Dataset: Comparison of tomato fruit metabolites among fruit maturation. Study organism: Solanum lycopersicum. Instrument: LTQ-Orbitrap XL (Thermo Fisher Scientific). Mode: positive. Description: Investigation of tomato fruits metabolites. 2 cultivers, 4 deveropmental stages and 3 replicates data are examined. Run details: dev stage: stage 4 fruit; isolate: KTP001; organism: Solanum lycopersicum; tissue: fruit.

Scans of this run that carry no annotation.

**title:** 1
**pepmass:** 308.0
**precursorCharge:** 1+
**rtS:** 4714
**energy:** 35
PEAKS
mz:202.0 ab:104
mz:208.9 ab:49
mz:243.9 ab:414
mz:245.1 ab:66
mz:265.8 ab:315
mz:279.9 ab:796
mz:290.0 ab:57
mz:307.9 ab:1000
//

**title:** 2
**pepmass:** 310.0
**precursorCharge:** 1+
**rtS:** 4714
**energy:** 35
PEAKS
mz:201.9 ab:31
mz:203.8 ab:66
mz:243.9 ab:125
mz:245.9 ab:243
mz:247.0 ab:29
mz:267.9 ab:309
mz:281.9 ab:689
mz:309.9 ab:1000
//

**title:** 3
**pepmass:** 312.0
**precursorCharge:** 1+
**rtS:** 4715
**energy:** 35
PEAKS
mz:203.9 ab:80
mz:205.9 ab:38
mz:246.0 ab:223
mz:247.1 ab:44
mz:248.1 ab:138
mz:269.8 ab:311
mz:284.0 ab:768
mz:294.1 ab:116
mz:311.9 ab:1000
//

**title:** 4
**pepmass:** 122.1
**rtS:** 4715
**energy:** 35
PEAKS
mz:121.9 ab:1000
//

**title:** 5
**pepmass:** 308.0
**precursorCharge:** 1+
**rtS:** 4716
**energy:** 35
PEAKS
mz:201.9 ab:99
mz:209.0 ab:33
mz:244.0 ab:369
mz:244.9 ab:44
mz:265.9 ab:330
mz:280.0 ab:650
mz:290.0 ab:44
mz:307.9 ab:1000
//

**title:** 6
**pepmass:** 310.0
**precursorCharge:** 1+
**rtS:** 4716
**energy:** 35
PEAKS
mz:201.9 ab:30
mz:203.9 ab:61
mz:244.0 ab:127
mz:245.3 ab:29
mz:245.9 ab:237
mz:267.8 ab:290
mz:281.4 ab:45
mz:282.0 ab:693
mz:292.1 ab:35
mz:309.9 ab:1000
//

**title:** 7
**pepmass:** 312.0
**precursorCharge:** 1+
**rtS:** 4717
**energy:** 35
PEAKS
mz:203.9 ab:59
mz:210.9 ab:55
mz:241.8 ab:35
mz:245.9 ab:303
mz:247.1 ab:50
mz:247.9 ab:128
mz:253.1 ab:34
mz:254.1 ab:37
mz:269.8 ab:334
mz:283.8 ab:804
mz:284.9 ab:46
mz:294.1 ab:170
mz:295.0 ab:42
mz:311.9 ab:1000
//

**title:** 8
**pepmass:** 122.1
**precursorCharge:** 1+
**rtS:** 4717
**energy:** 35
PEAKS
mz:121.9 ab:1000
//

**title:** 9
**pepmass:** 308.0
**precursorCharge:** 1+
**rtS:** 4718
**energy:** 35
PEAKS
mz:201.8 ab:130
mz:207.9 ab:40
mz:209.1 ab:34
mz:243.9 ab:376
mz:244.9 ab:61
mz:265.9 ab:324
mz:279.9 ab:774
mz:290.1 ab:45
mz:307.9 ab:1000
//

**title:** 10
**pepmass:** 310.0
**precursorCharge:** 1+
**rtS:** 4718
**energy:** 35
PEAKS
mz:202.0 ab:35
mz:203.9 ab:70
mz:243.9 ab:137
mz:246.0 ab:259
mz:267.8 ab:344
mz:281.9 ab:721
mz:310.0 ab:1000
//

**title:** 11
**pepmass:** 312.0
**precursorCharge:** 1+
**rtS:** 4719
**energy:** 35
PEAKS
mz:203.9 ab:66
mz:205.8 ab:42
mz:246.1 ab:260
mz:247.1 ab:34
mz:247.9 ab:182
mz:270.0 ab:291
mz:271.0 ab:32
mz:284.0 ab:808
mz:294.0 ab:130
mz:294.9 ab:40
mz:311.9 ab:1000
//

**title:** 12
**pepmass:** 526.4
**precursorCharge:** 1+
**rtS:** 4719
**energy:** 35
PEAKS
mz:327.1 ab:1000
mz:414.1 ab:40
mz:509.0 ab:676
//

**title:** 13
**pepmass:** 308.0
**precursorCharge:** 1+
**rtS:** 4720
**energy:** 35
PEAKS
mz:201.8 ab:92
mz:208.0 ab:53
mz:209.0 ab:38
mz:243.9 ab:394
mz:245.0 ab:80
mz:265.8 ab:296
mz:279.9 ab:674
mz:290.0 ab:61
mz:307.9 ab:1000
//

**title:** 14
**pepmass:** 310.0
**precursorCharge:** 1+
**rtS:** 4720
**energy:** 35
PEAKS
mz:201.9 ab:32
mz:203.8 ab:67
mz:243.9 ab:149
mz:245.9 ab:260
mz:246.9 ab:32
mz:267.9 ab:303
mz:281.9 ab:786
mz:309.9 ab:1000
//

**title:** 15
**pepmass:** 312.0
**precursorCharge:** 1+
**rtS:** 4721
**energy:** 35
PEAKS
mz:203.8 ab:58
mz:210.0 ab:37
mz:245.9 ab:310
mz:246.9 ab:40
mz:247.9 ab:160
mz:269.8 ab:346
mz:270.9 ab:39
mz:283.9 ab:910
mz:294.0 ab:120
mz:294.9 ab:55
mz:311.9 ab:1000
//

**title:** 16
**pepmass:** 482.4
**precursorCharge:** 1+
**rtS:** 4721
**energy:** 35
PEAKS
mz:283.2 ab:625
mz:464.9 ab:1000
//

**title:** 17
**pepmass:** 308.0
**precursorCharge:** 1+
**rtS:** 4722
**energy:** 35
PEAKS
mz:201.9 ab:120
mz:208.0 ab:32
mz:243.9 ab:431
mz:245.0 ab:54
mz:265.8 ab:353
mz:279.9 ab:747
mz:290.1 ab:58
mz:307.9 ab:1000
//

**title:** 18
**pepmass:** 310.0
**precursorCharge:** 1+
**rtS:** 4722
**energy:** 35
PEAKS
mz:202.0 ab:35
mz:203.9 ab:70
mz:244.0 ab:132
mz:245.8 ab:300
mz:247.0 ab:32
mz:267.9 ab:334
mz:281.9 ab:771
mz:292.1 ab:36
mz:309.9 ab:1000
//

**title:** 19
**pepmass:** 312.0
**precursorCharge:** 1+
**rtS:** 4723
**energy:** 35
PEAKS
mz:203.8 ab:70
mz:206.0 ab:40
mz:246.0 ab:201
mz:247.9 ab:136
mz:249.0 ab:37
mz:269.9 ab:348
mz:283.8 ab:780
mz:285.2 ab:39
mz:294.1 ab:161
mz:295.1 ab:38
mz:311.9 ab:1000
//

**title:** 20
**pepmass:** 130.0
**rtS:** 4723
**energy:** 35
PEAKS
mz:83.8 ab:228
mz:109.7 ab:24
mz:121.4 ab:16
mz:129.8 ab:1000
//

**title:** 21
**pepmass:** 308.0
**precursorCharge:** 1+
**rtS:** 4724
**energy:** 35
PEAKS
mz:201.9 ab:113
mz:209.1 ab:33
mz:243.9 ab:426
mz:245.1 ab:62
mz:265.8 ab:286
mz:279.8 ab:712
mz:290.2 ab:62
mz:307.9 ab:1000
//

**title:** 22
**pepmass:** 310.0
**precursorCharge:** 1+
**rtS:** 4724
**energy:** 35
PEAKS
mz:203.8 ab:74
mz:243.9 ab:120
mz:245.3 ab:36
mz:245.9 ab:239
mz:247.0 ab:36
mz:267.8 ab:317
mz:281.9 ab:701
mz:309.9 ab:1000
//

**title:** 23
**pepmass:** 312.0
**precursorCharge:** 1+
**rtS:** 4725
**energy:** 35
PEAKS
mz:203.9 ab:56
mz:245.9 ab:296
mz:247.0 ab:60
mz:248.0 ab:130
mz:269.8 ab:369
mz:283.9 ab:905
mz:294.0 ab:131
mz:295.0 ab:42
mz:312.0 ab:1000
//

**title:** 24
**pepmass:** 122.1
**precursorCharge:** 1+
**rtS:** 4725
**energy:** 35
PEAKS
mz:121.9 ab:1000
//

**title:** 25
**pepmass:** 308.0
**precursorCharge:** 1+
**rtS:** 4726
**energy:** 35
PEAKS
mz:202.0 ab:87
mz:208.0 ab:32
mz:243.9 ab:381
mz:244.9 ab:81
mz:265.9 ab:309
mz:279.9 ab:750
mz:290.0 ab:57
mz:307.9 ab:1000
//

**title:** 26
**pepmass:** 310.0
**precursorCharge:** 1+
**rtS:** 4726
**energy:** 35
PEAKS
mz:201.9 ab:39
mz:203.9 ab:75
mz:243.9 ab:116
mz:246.0 ab:283
mz:246.9 ab:34
mz:267.9 ab:332
mz:281.9 ab:762
mz:309.9 ab:1000
//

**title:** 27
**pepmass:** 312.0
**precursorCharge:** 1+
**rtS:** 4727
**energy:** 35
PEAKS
mz:203.8 ab:90
mz:205.9 ab:36
mz:245.9 ab:266
mz:247.8 ab:170
mz:248.8 ab:30
mz:269.8 ab:303
mz:283.9 ab:748
mz:294.1 ab:130
mz:295.1 ab:66
mz:311.9 ab:1000
//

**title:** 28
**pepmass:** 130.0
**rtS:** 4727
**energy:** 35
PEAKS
mz:83.8 ab:200
mz:109.8 ab:26
mz:111.8 ab:10
mz:121.4 ab:26
mz:129.9 ab:1000
//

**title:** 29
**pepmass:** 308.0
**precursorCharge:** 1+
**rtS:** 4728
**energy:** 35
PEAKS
mz:201.9 ab:109
mz:208.9 ab:34
mz:243.9 ab:410
mz:245.0 ab:57
mz:265.8 ab:331
mz:279.9 ab:739
mz:290.1 ab:63
mz:307.9 ab:1000
//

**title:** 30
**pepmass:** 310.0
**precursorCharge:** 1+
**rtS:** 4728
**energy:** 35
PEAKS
mz:201.9 ab:35
mz:203.9 ab:62
mz:243.9 ab:131
mz:245.9 ab:272
mz:247.0 ab:40
mz:267.8 ab:343
mz:281.9 ab:727
mz:292.0 ab:32
mz:309.9 ab:1000
//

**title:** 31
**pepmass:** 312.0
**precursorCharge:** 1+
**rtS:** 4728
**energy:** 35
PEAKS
mz:203.9 ab:41
mz:245.9 ab:310
mz:246.9 ab:50
mz:248.0 ab:137
mz:269.9 ab:300
mz:283.9 ab:829
mz:284.8 ab:36
mz:294.0 ab:88
mz:295.1 ab:42
mz:311.9 ab:1000
//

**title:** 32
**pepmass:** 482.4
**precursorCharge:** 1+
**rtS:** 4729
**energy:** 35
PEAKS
mz:283.1 ab:731
mz:464.4 ab:141
mz:465.2 ab:1000
//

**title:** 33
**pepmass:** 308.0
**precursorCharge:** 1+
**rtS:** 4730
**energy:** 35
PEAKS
mz:202.0 ab:110
mz:209.0 ab:32
mz:243.9 ab:396
mz:245.0 ab:51
mz:265.9 ab:318
mz:279.9 ab:726
mz:290.0 ab:68
mz:307.9 ab:1000
//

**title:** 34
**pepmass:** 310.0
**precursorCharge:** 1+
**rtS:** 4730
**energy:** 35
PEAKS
mz:202.0 ab:33
mz:203.8 ab:74
mz:243.9 ab:163
mz:246.0 ab:233
mz:267.9 ab:308
mz:281.9 ab:730
mz:309.9 ab:1000
//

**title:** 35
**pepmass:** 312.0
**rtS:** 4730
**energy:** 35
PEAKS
mz:203.9 ab:68
mz:246.0 ab:263
mz:246.9 ab:41
mz:248.0 ab:160
mz:249.0 ab:44
mz:269.9 ab:331
mz:283.9 ab:870
mz:294.0 ab:135
mz:295.1 ab:53
mz:312.0 ab:1000
//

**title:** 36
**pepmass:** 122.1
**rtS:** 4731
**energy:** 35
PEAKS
mz:121.8 ab:1000
//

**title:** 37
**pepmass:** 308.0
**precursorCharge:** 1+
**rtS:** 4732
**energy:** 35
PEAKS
mz:201.9 ab:96
mz:208.0 ab:37
mz:209.0 ab:31
mz:244.0 ab:382
mz:245.0 ab:44
mz:265.8 ab:324
mz:279.9 ab:722
mz:290.0 ab:69
mz:307.9 ab:1000
//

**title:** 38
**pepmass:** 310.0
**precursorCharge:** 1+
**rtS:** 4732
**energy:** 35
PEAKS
mz:201.9 ab:32
mz:203.9 ab:62
mz:244.0 ab:145
mz:245.2 ab:31
mz:245.9 ab:252
mz:247.0 ab:30
mz:267.9 ab:342
mz:281.9 ab:745
mz:292.1 ab:30
mz:309.9 ab:1000
//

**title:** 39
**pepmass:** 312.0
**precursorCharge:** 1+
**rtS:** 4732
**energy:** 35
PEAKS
mz:203.8 ab:62
mz:205.9 ab:33
mz:210.0 ab:49
mz:211.1 ab:31
mz:245.9 ab:267
mz:246.9 ab:55
mz:248.0 ab:138
mz:253.2 ab:36
mz:269.8 ab:267
mz:270.9 ab:31
mz:284.0 ab:745
mz:293.9 ab:114
mz:311.9 ab:1000
//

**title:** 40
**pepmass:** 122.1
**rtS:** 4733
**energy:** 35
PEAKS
mz:121.9 ab:1000
//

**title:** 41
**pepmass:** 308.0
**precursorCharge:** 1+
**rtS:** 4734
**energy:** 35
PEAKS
mz:201.9 ab:119
mz:208.1 ab:30
mz:243.9 ab:372
mz:245.0 ab:44
mz:265.9 ab:317
mz:279.9 ab:733
mz:290.1 ab:52
mz:307.9 ab:1000
//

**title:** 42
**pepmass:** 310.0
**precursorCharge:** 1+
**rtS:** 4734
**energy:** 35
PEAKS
mz:201.9 ab:34
mz:203.9 ab:66
mz:243.9 ab:106
mz:245.9 ab:260
mz:247.0 ab:27
mz:267.9 ab:314
mz:281.9 ab:651
mz:292.1 ab:26
mz:309.9 ab:1000
//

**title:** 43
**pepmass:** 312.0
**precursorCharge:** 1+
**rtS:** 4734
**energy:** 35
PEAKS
mz:203.9 ab:82
mz:205.8 ab:42
mz:209.6 ab:33
mz:245.9 ab:272
mz:247.0 ab:64
mz:247.9 ab:135
mz:269.8 ab:355
mz:283.9 ab:788
mz:294.0 ab:96
mz:311.9 ab:1000
//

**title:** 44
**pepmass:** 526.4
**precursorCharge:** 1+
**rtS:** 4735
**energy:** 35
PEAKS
mz:327.1 ab:1000
mz:509.0 ab:575
//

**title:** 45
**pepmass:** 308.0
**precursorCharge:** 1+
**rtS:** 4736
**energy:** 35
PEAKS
mz:201.8 ab:98
mz:208.0 ab:29
mz:243.9 ab:360
mz:245.0 ab:77
mz:265.8 ab:322
mz:279.9 ab:682
mz:290.1 ab:49
mz:307.8 ab:1000
//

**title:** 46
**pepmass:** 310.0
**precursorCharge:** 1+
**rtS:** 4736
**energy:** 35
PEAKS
mz:201.9 ab:39
mz:203.8 ab:72
mz:243.9 ab:139
mz:246.0 ab:260
mz:267.8 ab:302
mz:281.9 ab:777
mz:292.0 ab:38
mz:309.9 ab:1000
//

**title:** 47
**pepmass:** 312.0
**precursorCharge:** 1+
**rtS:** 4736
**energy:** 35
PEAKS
mz:203.8 ab:65
mz:246.0 ab:376
mz:246.9 ab:65
mz:248.1 ab:115
mz:266.0 ab:34
mz:269.9 ab:328
mz:283.9 ab:789
mz:294.0 ab:105
mz:295.0 ab:57
mz:312.0 ab:1000
//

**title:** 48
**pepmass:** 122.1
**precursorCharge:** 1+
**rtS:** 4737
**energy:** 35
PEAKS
mz:113.4 ab:10
mz:121.9 ab:1000
//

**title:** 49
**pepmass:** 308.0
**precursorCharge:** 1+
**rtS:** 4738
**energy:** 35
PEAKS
mz:201.9 ab:104
mz:243.9 ab:405
mz:245.0 ab:42
mz:265.9 ab:302
mz:279.9 ab:755
mz:290.1 ab:63
mz:307.9 ab:1000
//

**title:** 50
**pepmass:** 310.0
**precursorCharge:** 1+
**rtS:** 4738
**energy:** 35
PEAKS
mz:201.8 ab:45
mz:203.9 ab:75
mz:243.9 ab:133
mz:246.0 ab:272
mz:247.0 ab:37
mz:267.9 ab:335
mz:281.9 ab:706
mz:309.9 ab:1000
//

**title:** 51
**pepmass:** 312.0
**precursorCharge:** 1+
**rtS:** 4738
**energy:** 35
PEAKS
mz:203.8 ab:86
mz:205.8 ab:37
mz:246.0 ab:265
mz:247.1 ab:64
mz:247.9 ab:146
mz:269.9 ab:396
mz:283.9 ab:838
mz:294.0 ab:65
mz:311.9 ab:1000
//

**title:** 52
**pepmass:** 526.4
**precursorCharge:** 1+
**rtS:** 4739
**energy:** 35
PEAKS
mz:327.1 ab:1000
mz:508.5 ab:76
mz:509.1 ab:537
//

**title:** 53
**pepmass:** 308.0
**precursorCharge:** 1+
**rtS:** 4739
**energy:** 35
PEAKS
mz:201.9 ab:104
mz:207.9 ab:47
mz:243.9 ab:363
mz:245.0 ab:64
mz:265.8 ab:329
mz:279.9 ab:733
mz:290.1 ab:47
mz:307.9 ab:1000
//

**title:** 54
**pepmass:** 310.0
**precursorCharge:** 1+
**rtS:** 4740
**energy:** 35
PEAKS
mz:201.9 ab:36
mz:203.9 ab:72
mz:243.9 ab:127
mz:245.9 ab:267
mz:267.9 ab:362
mz:281.9 ab:763
mz:292.1 ab:34
mz:309.9 ab:1000
//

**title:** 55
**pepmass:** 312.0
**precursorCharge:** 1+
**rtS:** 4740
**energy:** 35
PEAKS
mz:203.8 ab:58
mz:205.9 ab:43
mz:245.8 ab:307
mz:248.0 ab:157
mz:253.1 ab:37
mz:269.8 ab:330
mz:283.9 ab:862
mz:294.0 ab:92
mz:311.9 ab:1000
//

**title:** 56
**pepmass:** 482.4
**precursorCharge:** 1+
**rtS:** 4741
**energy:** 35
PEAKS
mz:283.1 ab:778
mz:464.4 ab:142
mz:465.1 ab:1000
//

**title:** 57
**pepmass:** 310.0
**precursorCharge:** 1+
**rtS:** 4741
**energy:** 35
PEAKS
mz:201.9 ab:37
mz:203.9 ab:61
mz:244.0 ab:130
mz:245.9 ab:262
mz:247.0 ab:36
mz:267.8 ab:315
mz:281.9 ab:751
mz:292.1 ab:32
mz:309.9 ab:1000
//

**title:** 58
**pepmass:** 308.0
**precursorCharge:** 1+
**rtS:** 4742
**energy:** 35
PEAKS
mz:201.9 ab:118
mz:243.9 ab:417
mz:244.9 ab:43
mz:265.8 ab:339
mz:279.9 ab:763
mz:290.1 ab:55
mz:307.9 ab:1000
//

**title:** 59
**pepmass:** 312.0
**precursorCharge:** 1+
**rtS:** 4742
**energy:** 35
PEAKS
mz:203.8 ab:101
mz:205.8 ab:60
mz:211.0 ab:38
mz:245.9 ab:315
mz:247.1 ab:67
mz:248.0 ab:136
mz:269.9 ab:275
mz:283.8 ab:839
mz:285.0 ab:36
mz:294.1 ab:164
mz:295.1 ab:64
mz:311.9 ab:1000
//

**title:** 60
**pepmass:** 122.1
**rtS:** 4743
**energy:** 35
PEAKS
mz:121.8 ab:1000
//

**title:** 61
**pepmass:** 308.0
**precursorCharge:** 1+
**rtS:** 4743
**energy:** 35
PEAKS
mz:201.9 ab:114
mz:207.9 ab:31
mz:243.9 ab:362
mz:245.0 ab:68
mz:265.9 ab:343
mz:279.9 ab:723
mz:290.1 ab:60
mz:307.9 ab:1000
//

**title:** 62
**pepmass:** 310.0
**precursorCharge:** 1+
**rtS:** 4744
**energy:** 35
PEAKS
mz:203.9 ab:62
mz:244.0 ab:145
mz:245.9 ab:270
mz:247.0 ab:37
mz:267.9 ab:310
mz:281.9 ab:695
mz:309.9 ab:1000
//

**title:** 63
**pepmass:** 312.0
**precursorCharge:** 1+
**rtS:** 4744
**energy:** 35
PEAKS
mz:203.8 ab:98
mz:246.0 ab:243
mz:247.1 ab:38
mz:248.0 ab:111
mz:269.8 ab:338
mz:270.7 ab:31
mz:283.9 ab:762
mz:294.1 ab:126
mz:295.1 ab:58
mz:311.9 ab:1000
//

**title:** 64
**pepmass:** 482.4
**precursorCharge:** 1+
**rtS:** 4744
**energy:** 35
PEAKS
mz:283.0 ab:685
mz:464.9 ab:1000
//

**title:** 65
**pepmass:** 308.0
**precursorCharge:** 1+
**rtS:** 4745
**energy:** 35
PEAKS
mz:201.9 ab:108
mz:243.9 ab:367
mz:245.0 ab:55
mz:265.8 ab:319
mz:279.9 ab:712
mz:290.1 ab:50
mz:307.9 ab:1000
//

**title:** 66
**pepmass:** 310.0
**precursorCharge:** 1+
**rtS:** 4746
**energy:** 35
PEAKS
mz:201.9 ab:35
mz:203.9 ab:69
mz:243.9 ab:115
mz:245.9 ab:259
mz:247.0 ab:34
mz:267.9 ab:358
mz:281.9 ab:737
mz:291.9 ab:39
mz:309.9 ab:1000
//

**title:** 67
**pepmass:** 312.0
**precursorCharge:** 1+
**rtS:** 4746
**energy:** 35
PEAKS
mz:203.9 ab:62
mz:209.6 ab:38
mz:245.2 ab:37
mz:246.1 ab:274
mz:247.0 ab:54
mz:248.0 ab:132
mz:269.8 ab:307
mz:283.8 ab:793
mz:284.9 ab:32
mz:294.1 ab:123
mz:311.9 ab:1000
//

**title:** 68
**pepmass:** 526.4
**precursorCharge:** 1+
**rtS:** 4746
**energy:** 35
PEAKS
mz:327.1 ab:1000
mz:508.4 ab:88
mz:509.0 ab:506
//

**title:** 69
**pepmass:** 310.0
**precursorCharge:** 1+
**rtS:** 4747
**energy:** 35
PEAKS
mz:203.9 ab:79
mz:243.9 ab:134
mz:245.9 ab:254
mz:267.9 ab:297
mz:281.9 ab:754
mz:292.0 ab:35
mz:309.9 ab:1000
//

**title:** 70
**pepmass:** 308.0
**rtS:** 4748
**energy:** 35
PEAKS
mz:201.9 ab:114
mz:207.9 ab:46
mz:243.9 ab:425
mz:245.0 ab:57
mz:265.9 ab:326
mz:279.9 ab:749
mz:290.1 ab:46
mz:307.9 ab:1000
//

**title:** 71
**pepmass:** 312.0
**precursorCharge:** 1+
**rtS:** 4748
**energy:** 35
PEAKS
mz:203.9 ab:77
mz:245.9 ab:281
mz:247.0 ab:52
mz:248.0 ab:124
mz:248.9 ab:46
mz:269.9 ab:342
mz:270.7 ab:39
mz:283.9 ab:823
mz:294.0 ab:109
mz:311.9 ab:1000
//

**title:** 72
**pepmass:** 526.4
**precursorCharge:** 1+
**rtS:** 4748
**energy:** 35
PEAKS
mz:327.1 ab:1000
mz:508.9 ab:571
//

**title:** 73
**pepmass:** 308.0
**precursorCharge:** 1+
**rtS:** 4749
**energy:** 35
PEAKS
mz:201.8 ab:107
mz:207.9 ab:32
mz:209.0 ab:40
mz:243.9 ab:357
mz:245.0 ab:51
mz:265.8 ab:313
mz:279.9 ab:744
mz:290.1 ab:55
mz:307.9 ab:1000
//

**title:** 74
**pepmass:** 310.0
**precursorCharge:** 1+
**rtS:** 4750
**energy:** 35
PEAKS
mz:201.9 ab:32
mz:203.8 ab:73
mz:243.9 ab:125
mz:246.0 ab:306
mz:246.9 ab:36
mz:267.9 ab:375
mz:281.9 ab:707
mz:310.0 ab:1000
//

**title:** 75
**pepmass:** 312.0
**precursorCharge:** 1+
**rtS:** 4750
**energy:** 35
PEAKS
mz:203.9 ab:78
mz:245.9 ab:257
mz:247.2 ab:73
mz:248.1 ab:153
mz:269.9 ab:368
mz:283.9 ab:793
mz:294.0 ab:115
mz:294.9 ab:46
mz:311.9 ab:1000
//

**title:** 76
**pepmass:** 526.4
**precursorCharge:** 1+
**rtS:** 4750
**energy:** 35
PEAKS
mz:327.1 ab:1000
mz:509.0 ab:574
//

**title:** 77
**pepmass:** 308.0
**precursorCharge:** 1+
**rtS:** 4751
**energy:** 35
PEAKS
mz:201.8 ab:95
mz:207.9 ab:33
mz:209.0 ab:32
mz:243.9 ab:407
mz:245.0 ab:42
mz:265.8 ab:316
mz:279.9 ab:679
mz:290.1 ab:54
mz:307.9 ab:1000
//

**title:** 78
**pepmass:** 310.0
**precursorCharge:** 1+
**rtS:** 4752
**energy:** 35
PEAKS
mz:201.9 ab:30
mz:203.8 ab:62
mz:243.9 ab:149
mz:245.3 ab:47
mz:245.9 ab:247
mz:246.9 ab:41
mz:267.8 ab:362
mz:281.9 ab:683
mz:309.9 ab:1000
//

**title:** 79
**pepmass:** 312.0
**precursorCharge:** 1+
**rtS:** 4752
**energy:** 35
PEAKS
mz:203.9 ab:87
mz:205.9 ab:42
mz:245.9 ab:286
mz:246.9 ab:49
mz:248.0 ab:210
mz:269.8 ab:403
mz:270.9 ab:36
mz:283.8 ab:905
mz:294.1 ab:157
mz:295.0 ab:48
mz:312.0 ab:1000
//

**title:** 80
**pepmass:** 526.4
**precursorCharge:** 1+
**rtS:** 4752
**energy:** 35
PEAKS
mz:327.1 ab:1000
mz:509.0 ab:579
//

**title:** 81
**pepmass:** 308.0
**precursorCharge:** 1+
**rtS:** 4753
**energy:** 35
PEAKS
mz:201.9 ab:110
mz:207.9 ab:33
mz:208.9 ab:32
mz:244.0 ab:445
mz:245.0 ab:60
mz:265.8 ab:358
mz:279.9 ab:754
mz:290.0 ab:62
mz:307.9 ab:1000
//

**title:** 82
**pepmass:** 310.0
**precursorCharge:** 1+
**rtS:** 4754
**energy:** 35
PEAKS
mz:201.8 ab:34
mz:203.9 ab:77
mz:243.9 ab:119
mz:245.9 ab:263
mz:247.0 ab:32
mz:267.8 ab:343
mz:281.9 ab:752
mz:292.1 ab:40
mz:309.9 ab:1000
//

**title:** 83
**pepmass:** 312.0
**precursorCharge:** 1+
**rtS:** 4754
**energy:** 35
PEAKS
mz:203.7 ab:107
mz:245.9 ab:255
mz:247.0 ab:37
mz:248.0 ab:124
mz:269.8 ab:346
mz:283.9 ab:828
mz:285.0 ab:34
mz:294.0 ab:105
mz:295.0 ab:42
mz:312.0 ab:1000
//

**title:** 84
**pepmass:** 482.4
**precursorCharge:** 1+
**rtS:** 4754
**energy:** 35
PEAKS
mz:283.1 ab:720
mz:465.0 ab:1000
//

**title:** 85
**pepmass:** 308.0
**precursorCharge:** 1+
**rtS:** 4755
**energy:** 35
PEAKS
mz:201.8 ab:100
mz:208.0 ab:39
mz:209.0 ab:36
mz:243.9 ab:417
mz:245.0 ab:61
mz:265.9 ab:406
mz:279.9 ab:768
mz:290.1 ab:62
mz:307.9 ab:1000
//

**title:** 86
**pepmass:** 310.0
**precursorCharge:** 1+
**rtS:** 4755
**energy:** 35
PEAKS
mz:201.9 ab:36
mz:203.8 ab:60
mz:244.0 ab:137
mz:246.1 ab:248
mz:247.0 ab:26
mz:267.8 ab:321
mz:281.9 ab:656
mz:292.0 ab:27
mz:309.9 ab:1000
//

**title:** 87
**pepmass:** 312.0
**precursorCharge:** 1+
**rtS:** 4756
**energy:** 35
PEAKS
mz:203.8 ab:98
mz:245.9 ab:237
mz:247.2 ab:32
mz:248.0 ab:135
mz:269.9 ab:308
mz:271.0 ab:33
mz:283.8 ab:691
mz:294.0 ab:92
mz:295.1 ab:40
mz:312.0 ab:1000
//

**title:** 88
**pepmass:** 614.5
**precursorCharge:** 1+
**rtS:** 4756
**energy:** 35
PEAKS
mz:415.1 ab:1000
mz:449.1 ab:98
mz:596.4 ab:41
mz:597.2 ab:166
//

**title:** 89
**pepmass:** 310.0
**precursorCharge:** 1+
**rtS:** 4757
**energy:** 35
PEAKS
mz:202.0 ab:39
mz:203.9 ab:62
mz:243.9 ab:130
mz:245.9 ab:272
mz:267.9 ab:331
mz:282.0 ab:767
mz:292.0 ab:38
mz:309.9 ab:1000
//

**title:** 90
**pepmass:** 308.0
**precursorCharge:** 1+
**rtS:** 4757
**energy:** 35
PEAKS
mz:201.8 ab:107
mz:209.0 ab:38
mz:243.9 ab:451
mz:245.0 ab:48
mz:265.8 ab:311
mz:279.9 ab:661
mz:290.2 ab:44
mz:307.9 ab:1000
//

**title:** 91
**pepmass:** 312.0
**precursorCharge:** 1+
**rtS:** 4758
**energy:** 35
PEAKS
mz:203.9 ab:65
mz:246.0 ab:270
mz:248.0 ab:143
mz:269.8 ab:336
mz:283.9 ab:763
mz:294.0 ab:112
mz:295.0 ab:39
mz:311.9 ab:1000
//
